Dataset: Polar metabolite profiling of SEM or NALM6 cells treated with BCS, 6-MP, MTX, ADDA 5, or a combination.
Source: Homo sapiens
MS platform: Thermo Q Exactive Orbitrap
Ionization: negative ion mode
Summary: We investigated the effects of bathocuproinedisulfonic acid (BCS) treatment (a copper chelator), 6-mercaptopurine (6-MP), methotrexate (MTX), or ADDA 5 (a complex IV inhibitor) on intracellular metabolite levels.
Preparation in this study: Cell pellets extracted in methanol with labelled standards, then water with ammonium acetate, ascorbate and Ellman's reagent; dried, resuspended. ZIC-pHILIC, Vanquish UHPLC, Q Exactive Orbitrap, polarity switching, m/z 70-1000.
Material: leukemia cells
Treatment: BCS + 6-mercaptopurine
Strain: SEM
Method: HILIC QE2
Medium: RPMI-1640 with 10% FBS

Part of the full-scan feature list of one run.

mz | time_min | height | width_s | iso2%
79.865 | 18.64 | 1.6e5 | 9 | -
171.962 | 18.67 | 8.5e5 | 33 | -
162.906 | 18.67 | 3.9e5 | 13 | -
315.402 | 18.67 | 2.9e5 | 14 | -
460.824 | 18.67 | 2.3e5 | 19 | -
845.729 | 18.67 | 2.1e5 | 7 | -
334.733 | 18.67 | 1.6e5 | 9 | -
228.840 | 18.68 | 3.0e5 | 8 | -
268.939 | 18.68 | 2.6e5 | 4 | -
140.980 | 18.69 | 2.4e6 | 14 | -
180.927 | 18.69 | 1.2e6 | 33 | -
82.975 | 18.69 | 1.1e6 | 12 | -
228.944 | 18.69 | 7.7e5 | 31 | -
228.942 | 18.69 | 6.4e5 | 21 | -
873.383 | 18.69 | 4.1e5 | 22 | -
246.943 | 18.69 | 1.9e5 | 17 | -
400.654 | 18.69 | 1.8e5 | 9 | -
122.933 | 18.69 | 1.7e5 | 9 | -
190.956 | 18.71 | 6.7e5 | 36 | -
614.803 | 18.71 | 6.1e5 | 25 | -
772.249 | 18.71 | 5.6e5 | 19 | -
458.827 | 18.71 | 4.9e5 | 23 | -
400.841 | 18.71 | 4.7e5 | 25 | -
163.016 | 18.71 | 4.6e5 | 7 | -
580.313 | 18.71 | 4.6e5 | 15 | -
898.209 | 18.71 | 4.3e5 | 12 | -
420.864 | 18.71 | 3.9e5 | 14 | -
334.880 | 18.71 | 3.8e5 | 28 | -
383.889 | 18.71 | 2.8e5 | 20 | -
79.865 | 18.71 | 2.7e5 | 7 | -
222.916 | 18.71 | 2.2e5 | 19 | -
268.939 | 18.71 | 2.2e5 | 6 | -
123.005 | 18.71 | 2.0e5 | 13 | -
335.061 | 18.71 | 1.9e5 | 12 | -
865.729 | 18.71 | 1.9e5 | 9 | -
182.990 | 18.71 | 1.7e5 | 32 | -
666.282 | 18.73 | 6.8e5 | 20 | -
633.797 | 18.73 | 4.3e5 | 20 | -
686.781 | 18.73 | 3.6e5 | 21 | -
314.900 | 18.74 | 2.8e6 | 25 | -
348.388 | 18.74 | 2.1e6 | 24 | -
206.951 | 18.74 | 2.1e6 | 36 | -
401.370 | 18.74 | 2.0e6 | 22 | -
269.958 | 18.74 | 1.5e6 | 31 | -
825.732 | 18.74 | 1.2e6 | 25 | -
228.920 | 18.74 | 8.2e5 | 30 | -
162.955 | 18.74 | 7.6e5 | 13 | -
272.922 | 18.74 | 4.6e5 | 24 | -
932.698 | 18.74 | 3.7e5 | 25 | -
895.372 | 18.74 | 3.4e5 | 14 | -
394.852 | 18.74 | 3.2e5 | 25 | -
931.195 | 18.74 | 2.5e5 | 9 | -
951.193 | 18.74 | 1.8e5 | 13 | -
579.812 | 18.76 | 2.5e6 | 22 | -
246.898 | 18.76 | 1.3e6 | 31 | -
392.855 | 18.76 | 7.9e5 | 26 | -
654.792 | 18.76 | 2.5e5 | 19 | -
620.815 | 18.76 | 1.9e5 | 20 | -
310.935 | 18.76 | 2.3e6 | 29 | -
844.727 | 18.76 | 2.0e6 | 23 | -
453.850 | 18.76 | 1.9e6 | 22 | -
376.907 | 18.76 | 1.9e6 | 28 | -
908.711 | 18.76 | 1.1e6 | 26 | -
352.863 | 18.76 | 1.1e6 | 28 | -
309.951 | 18.76 | 1.0e6 | 31 | -
144.977 | 18.76 | 9.9e5 | 32 | -
613.301 | 18.76 | 7.5e5 | 19 | -
802.741 | 18.76 | 6.9e5 | 25 | -
983.677 | 18.76 | 6.3e5 | 29 | -
838.062 | 18.76 | 5.8e5 | 25 | -
792.245 | 18.76 | 5.4e5 | 23 | -
244.963 | 18.76 | 4.9e5 | 22 | -
666.783 | 18.76 | 4.6e5 | 20 | -
248.895 | 18.76 | 4.4e5 | 29 | -
498.819 | 18.76 | 3.0e5 | 25 | -
122.964 | 18.76 | 2.8e5 | 13 | -
878.214 | 18.76 | 2.6e5 | 20 | -
243.979 | 18.76 | 2.2e5 | 16 | -
73.978 | 18.76 | 1.9e5 | 12 | -
82.087 | 18.76 | 1.6e5 | 12 | -
480.853 | 18.78 | 9.4e5 | 23 | -
653.797 | 18.78 | 3.1e5 | 20 | -
771.747 | 18.79 | 2.6e6 | 25 | -
368.384 | 18.79 | 2.0e6 | 23 | -
791.743 | 18.79 | 2.0e6 | 25 | -
758.758 | 18.79 | 1.6e6 | 25 | -
877.712 | 18.79 | 1.3e6 | 23 | -
203.987 | 18.79 | 1.0e6 | 35 | -
362.892 | 18.79 | 7.1e5 | 25 | -
719.265 | 18.79 | 5.9e5 | 25 | -
845.229 | 18.79 | 5.3e5 | 14 | -
91.639 | 18.79 | 5.0e5 | 25 | -
220.919 | 18.79 | 4.8e5 | 24 | -
402.884 | 18.79 | 4.6e5 | 21 | -
588.836 | 18.79 | 4.4e5 | 20 | -
182.924 | 18.79 | 3.8e5 | 33 | -
449.861 | 18.79 | 3.4e5 | 23 | -
211.954 | 18.79 | 3.0e5 | 30 | -
489.853 | 18.79 | 2.8e5 | 19 | -
79.865 | 18.79 | 2.8e5 | 9 | -
156.956 | 18.79 | 2.8e5 | 25 | -
134.975 | 18.79 | 2.7e5 | 22 | -
82.973 | 18.79 | 2.6e5 | 30 | -
706.784 | 18.79 | 2.1e5 | 10 | -
694.762 | 18.79 | 2.0e5 | 7 | -
128.000 | 18.79 | 1.9e5 | 9 | -
91.638 | 18.79 | 1.9e5 | 29 | -
641.778 | 18.79 | 1.7e5 | 17 | -
70.313 | 18.79 | 1.7e5 | 7 | -
526.829 | 18.80 | 1.2e6 | 22 | -
686.280 | 18.80 | 7.2e5 | 19 | -
683.443 | 18.80 | 4.7e5 | 19 | -
652.791 | 18.81 | 2.5e6 | 23 | -
336.901 | 18.81 | 1.5e6 | 27 | -
286.891 | 18.81 | 1.3e6 | 30 | -
864.723 | 18.81 | 1.0e6 | 25 | -
970.687 | 18.81 | 9.5e5 | 22 | -
950.691 | 18.81 | 8.9e5 | 22 | -
296.919 | 18.81 | 6.9e5 | 26 | -
633.297 | 18.81 | 6.7e5 | 19 | -
522.863 | 18.81 | 5.9e5 | 20 | -
739.261 | 18.81 | 5.7e5 | 22 | -
732.095 | 18.81 | 4.6e5 | 14 | -
288.888 | 18.81 | 3.9e5 | 30 | -
468.856 | 18.81 | 3.6e5 | 22 | -
229.025 | 18.81 | 3.5e5 | 13 | -
484.851 | 18.81 | 3.2e5 | 23 | -
103.414 | 18.81 | 2.8e5 | 12 | -
673.799 | 18.81 | 2.3e5 | 10 | -
481.888 | 18.81 | 2.0e5 | 22 | -
401.084 | 18.81 | 2.0e5 | 9 | -
966.016 | 18.81 | 1.8e5 | 13 | -
560.818 | 18.83 | 4.3e5 | 15 | -
692.785 | 18.83 | 3.0e5 | 22 | -
268.939 | 18.83 | 2.3e5 | 6 | -
349.390 | 18.83 | 1.8e5 | 4 | -
295.040 | 18.83 | 1.6e5 | 9 | -
312.914 | 18.83 | 2.1e6 | 30 | -
277.925 | 18.83 | 1.6e6 | 26 | -
230.936 | 18.83 | 1.5e6 | 32 | -
613.802 | 18.83 | 1.5e6 | 23 | -
163.965 | 18.83 | 1.4e6 | 33 | -
897.708 | 18.83 | 1.3e6 | 25 | -
296.908 | 18.83 | 9.2e5 | 31 | -
295.405 | 18.83 | 7.4e5 | 19 | -
825.230 | 18.83 | 6.0e5 | 19 | -
826.734 | 18.83 | 5.8e5 | 23 | -
789.407 | 18.83 | 5.6e5 | 33 | -
754.087 | 18.83 | 4.8e5 | 22 | -
163.016 | 18.83 | 4.5e5 | 19 | -
354.860 | 18.83 | 3.7e5 | 22 | -
294.918 | 18.83 | 3.0e5 | 22 | -
225.969 | 18.83 | 2.9e5 | 17 | -
845.729 | 18.83 | 2.6e5 | 14 | -
567.832 | 18.83 | 2.5e5 | 17 | -
188.949 | 18.83 | 2.4e5 | 26 | -
866.725 | 18.83 | 1.8e5 | 6 | -
375.923 | 18.85 | 2.5e5 | 23 | -
454.853 | 18.85 | 2.0e5 | 6 | -
96.988 | 18.86 | 2.1e6 | 32 | -
164.965 | 18.86 | 1.3e6 | 35 | -
184.969 | 18.86 | 9.0e5 | 39 | -
767.417 | 18.86 | 7.8e5 | 14 | -
560.317 | 18.86 | 6.0e5 | 17 | -
860.051 | 18.86 | 4.8e5 | 22 | -
228.948 | 18.86 | 3.3e5 | 23 | -
931.194 | 18.86 | 2.3e5 | 16 | -
213.079 | 18.86 | 2.2e5 | 10 | -
683.778 | 18.86 | 1.8e5 | 17 | -
369.387 | 18.86 | 1.7e5 | 14 | -
228.923 | 18.88 | 5.6e5 | 17 | -
164.979 | 18.88 | 5.5e5 | 36 | -
696.774 | 18.88 | 3.5e5 | 14 | -
228.841 | 18.88 | 3.3e5 | 16 | -
268.909 | 18.88 | 2.6e5 | 22 | -
294.890 | 18.88 | 2.5e5 | 7 | -
865.728 | 18.88 | 2.1e5 | 15 | -
335.398 | 18.88 | 2.0e5 | 9 | -
122.933 | 18.88 | 1.9e5 | 20 | -
268.939 | 18.90 | 2.2e5 | 3 | -
80.012 | 18.91 | 1.5e6 | 42 | -
256.927 | 18.91 | 7.7e5 | 30 | -
162.907 | 18.91 | 4.2e5 | 17 | -
400.890 | 18.91 | 3.8e5 | 26 | -
228.917 | 18.91 | 3.0e5 | 13 | -
454.352 | 18.91 | 2.6e5 | 4 | -
188.931 | 18.91 | 2.5e5 | 6 | -
165.974 | 18.91 | 2.3e5 | 13 | -
334.736 | 18.91 | 2.0e5 | 14 | -
98.025 | 18.91 | 1.8e5 | 19 | -
400.658 | 18.91 | 1.8e5 | 20 | -
343.897 | 18.93 | 7.4e5 | 29 | -
270.942 | 18.93 | 2.6e6 | 30 | -
140.980 | 18.93 | 2.4e6 | 4 | -
416.900 | 18.93 | 1.7e6 | 28 | -
482.872 | 18.93 | 1.1e6 | 26 | -
237.933 | 18.93 | 7.4e5 | 30 | -
162.968 | 18.93 | 7.3e5 | 13 | -
185.977 | 18.93 | 4.3e5 | 33 | -
895.372 | 18.93 | 3.2e5 | 16 | -
